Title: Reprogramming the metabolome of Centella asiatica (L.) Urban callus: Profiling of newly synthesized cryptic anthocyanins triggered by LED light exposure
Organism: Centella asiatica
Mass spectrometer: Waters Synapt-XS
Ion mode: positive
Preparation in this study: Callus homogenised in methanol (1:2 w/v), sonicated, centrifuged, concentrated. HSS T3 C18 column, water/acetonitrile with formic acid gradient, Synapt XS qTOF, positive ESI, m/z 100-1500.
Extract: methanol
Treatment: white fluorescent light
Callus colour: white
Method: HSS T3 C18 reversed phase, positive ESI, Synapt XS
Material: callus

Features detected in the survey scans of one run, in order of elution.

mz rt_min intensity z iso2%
224.151 3.63 2.5e2 - -
224.147 3.65 2.7e2 - -
280.122 3.66 2.7e2 - -
347.134 3.67 4.7e2 - -
347.131 3.68 4.2e2 - -
224.109 3.69 2.9e2 - -
224.113 3.70 2.5e2 - -
200.006 3.71 2.2e2 - -
158.017 3.72 4.5e2 - -
313.162 3.72 3.5e2 - -
311.153 3.72 2.2e2 - -
158.976 3.74 3.6e2 - -
323.161 3.74 2.6e2 - -
224.151 3.74 2.2e2 - -
280.127 3.76 2.2e2 - -
323.155 3.77 4.4e2 - -
356.186 3.77 3.0e2 - -
472.191 3.81 4.0e2 - -
612.237 3.81 5.6e2 1 -
318.117 3.81 3.0e2 - -
461.227 3.81 2.7e2 - -
280.120 3.82 2.5e2 - -
607.276 3.83 2.2e2 - -
627.211 3.83 2.4e2 - -
250.088 3.84 2.3e2 - -
356.189 3.85 4.2e2 - -
314.163 3.85 2.6e2 - -
401.277 3.86 3.6e2 - -
311.153 3.87 4.2e2 - -
200.006 3.88 2.6e2 - -
171.164 3.89 2.4e2 - -
472.196 3.89 3.8e2 - -
460.220 3.90 4.4e2 - -
281.175 3.93 4.2e2 - -
374.142 3.93 2.2e2 - -
224.148 3.93 2.8e2 - -
328.175 3.94 2.6e2 - -
260.182 3.94 4.2e2 - -
342.171 3.95 6.9e2 - -
611.244 3.96 2.8e2 - -
